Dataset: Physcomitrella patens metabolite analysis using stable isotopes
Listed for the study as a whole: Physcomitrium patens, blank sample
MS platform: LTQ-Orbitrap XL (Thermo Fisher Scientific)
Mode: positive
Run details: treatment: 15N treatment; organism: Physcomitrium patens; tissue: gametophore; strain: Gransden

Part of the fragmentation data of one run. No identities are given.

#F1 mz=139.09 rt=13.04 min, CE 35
121.02:100

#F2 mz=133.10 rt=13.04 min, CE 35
87.08:25 88.06:100

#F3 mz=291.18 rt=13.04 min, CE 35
115.05:100 273.32:3

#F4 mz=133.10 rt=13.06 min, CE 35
86.22:6 87.07:100 88.12:4

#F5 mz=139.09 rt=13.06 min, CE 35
121.05:100

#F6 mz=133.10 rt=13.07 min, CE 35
87.13:25 88.08:100

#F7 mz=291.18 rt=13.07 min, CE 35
115.08:100 273.13:4

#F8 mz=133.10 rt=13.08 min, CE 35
86.14:4 87.09:100 88.06:4

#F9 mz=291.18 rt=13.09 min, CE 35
115.08:100 273.06:3

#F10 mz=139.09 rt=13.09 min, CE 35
121.02:100

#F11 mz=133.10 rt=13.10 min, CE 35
87.08:22 88.04:100

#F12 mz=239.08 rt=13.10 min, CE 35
147.04:100 193.17:4 221.09:21

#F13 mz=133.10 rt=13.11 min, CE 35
87.02:100 88.06:4

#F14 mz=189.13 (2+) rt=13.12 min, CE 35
143.05:4 157.10:100 180.08:28

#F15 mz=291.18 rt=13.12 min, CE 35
115.12:100 273.07:5

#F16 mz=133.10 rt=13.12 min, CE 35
87.10:24 88.09:100

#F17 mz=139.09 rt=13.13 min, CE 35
121.16:100

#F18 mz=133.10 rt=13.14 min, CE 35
86.26:6 87.07:100 88.09:4

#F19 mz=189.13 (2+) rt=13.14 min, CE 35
143.03:5 157.02:100 180.08:40

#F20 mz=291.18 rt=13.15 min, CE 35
115.09:100 273.17:5

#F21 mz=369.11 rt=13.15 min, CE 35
158.99:4 177.05:6 203.05:12 207.21:5 221.15:31 239.06:100 251.04:16 305.00:2 307.17:16 351.11:10

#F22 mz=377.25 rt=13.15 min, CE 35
183.27:8 246.42:12 247.13:100 253.25:21 254.25:4 288.39:3 289.21:19 313.27:4 316.50:12 317.13:78 359.18:3

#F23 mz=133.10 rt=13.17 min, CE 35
86.23:5 87.09:100 88.15:3

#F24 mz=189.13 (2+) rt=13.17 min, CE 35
143.04:4 157.09:100 180.01:30

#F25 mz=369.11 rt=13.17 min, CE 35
159.06:3 177.05:6 203.09:12 207.05:8 221.09:31 239.07:100 251.13:14 305.02:2 307.13:16 351.08:9

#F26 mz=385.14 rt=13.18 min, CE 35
159.19:3 204.29:10 205.11:100 223.09:11 265.16:2 367.07:12

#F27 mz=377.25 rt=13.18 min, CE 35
183.14:7 247.01:100 253.20:19 254.25:5 289.14:19 313.29:4 316.49:13 317.15:65 359.15:2

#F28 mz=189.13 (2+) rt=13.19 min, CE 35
142.72:4 143.33:4 155.52:10 156.97:100 157.69:12 178.98:9 180.09:41 180.70:6 181.32:2

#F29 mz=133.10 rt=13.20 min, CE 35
87.05:100

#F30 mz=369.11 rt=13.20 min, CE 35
159.13:4 177.11:5 203.13:13 207.11:19 221.09:29 239.03:100 251.12:15 305.05:2 307.11:15 351.13:10

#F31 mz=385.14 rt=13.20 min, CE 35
159.08:3 204.29:9 205.14:100 223.08:12 265.21:2 367.20:6

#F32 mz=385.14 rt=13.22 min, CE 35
159.05:4 203.24:5 204.19:33 205.12:100 206.19:7 222.08:3 223.07:12 265.13:2 367.12:7

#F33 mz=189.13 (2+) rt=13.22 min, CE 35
143.00:7 157.04:100 171.15:4 180.03:45

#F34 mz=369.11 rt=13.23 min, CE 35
159.08:3 161.12:4 177.13:5 203.04:13 207.09:42 221.05:32 239.05:100 251.09:15 305.05:2 307.17:16 351.11:10

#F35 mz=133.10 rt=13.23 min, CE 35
87.08:100

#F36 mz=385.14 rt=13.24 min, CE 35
159.06:3 203.30:6 204.10:28 205.09:100 206.23:6 222.13:4 223.05:12 265.10:2 367.11:6

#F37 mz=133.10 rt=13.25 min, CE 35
87.06:100

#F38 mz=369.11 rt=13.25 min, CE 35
159.07:4 161.18:7 177.11:6 203.14:12 207.07:78 221.13:31 239.01:100 251.11:15 304.96:2 307.18:17 333.19:2 351.13:15

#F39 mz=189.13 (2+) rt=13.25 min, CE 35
58.99:3 60.05:2 107.03:11 143.07:7 155.94:2 157.06:100 157.73:4 171.10:31 180.09:52 211.13:3 212.30:3 234.20:3 303.22:2 304.26:3 318.21:2

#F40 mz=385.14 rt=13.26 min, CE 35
159.13:4 203.16:4 204.18:32 205.13:100 206.21:6 222.22:5 223.11:11 265.09:2 367.19:6

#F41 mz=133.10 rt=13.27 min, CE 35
87.02:100

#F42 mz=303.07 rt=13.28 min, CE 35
122.97:100 136.07:2 181.03:11 196.25:2 204.17:9 205.10:4 217.14:2 285.10:3

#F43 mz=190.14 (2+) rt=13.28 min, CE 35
59.01:25 60.02:22 61.10:15 107.01:100 108.08:8 128.12:8 129.15:33 143.94:5 157.47:40 166.96:6 172.14:18 180.94:26 212.10:16 213.20:58 214.32:6 219.15:23 220.19:6 234.13:10 235.16:45 236.26:6 304.24:13 305.23:64 306.30:12 307.30:8 318.38:14 319.32:35 320.23:25 321.25:5

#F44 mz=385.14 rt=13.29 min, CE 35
159.19:4 203.09:4 204.14:31 205.09:100 206.18:7 222.07:3 223.08:12 367.07:6

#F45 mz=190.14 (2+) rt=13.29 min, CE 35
59.00:23 60.06:26 61.13:13 107.03:100 108.17:8 128.13:6 129.07:27 143.37:4 157.07:11 157.69:18 167.05:6 172.15:18 180.82:20 212.13:15 213.24:56 214.27:6 219.20:17 234.14:7 235.18:37 236.42:5 304.27:15 305.25:58 306.28:13 307.34:5 318.25:8 319.25:35 320.20:29 321.29:6

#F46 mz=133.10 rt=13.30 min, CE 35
87.17:100

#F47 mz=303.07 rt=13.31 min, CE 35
122.10:4 123.04:100 136.09:3 181.07:13 204.07:12 205.18:5 217.08:3 242.26:2 285.17:5

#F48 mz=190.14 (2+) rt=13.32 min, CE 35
59.03:17 60.04:19 61.06:10 107.08:82 128.08:7 129.10:20 145.15:6 157.03:49 157.75:6 171.06:100 172.09:11 180.17:26 211.23:8 212.21:14 213.16:31 219.28:12 234.21:10 235.19:23 236.19:6 303.34:12 304.33:14 305.28:29 306.29:10 307.27:8 317.27:6 318.18:9 319.26:19 320.21:12

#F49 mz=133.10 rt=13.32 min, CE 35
87.09:100

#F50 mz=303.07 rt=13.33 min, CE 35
122.10:4 123.02:100 136.08:4 137.20:2 181.07:14 204.07:14 205.08:7 217.14:3 242.24:4 285.08:5

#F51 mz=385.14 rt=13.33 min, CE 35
159.17:4 203.39:3 204.30:13 205.10:100 223.14:10 265.11:3 367.10:9
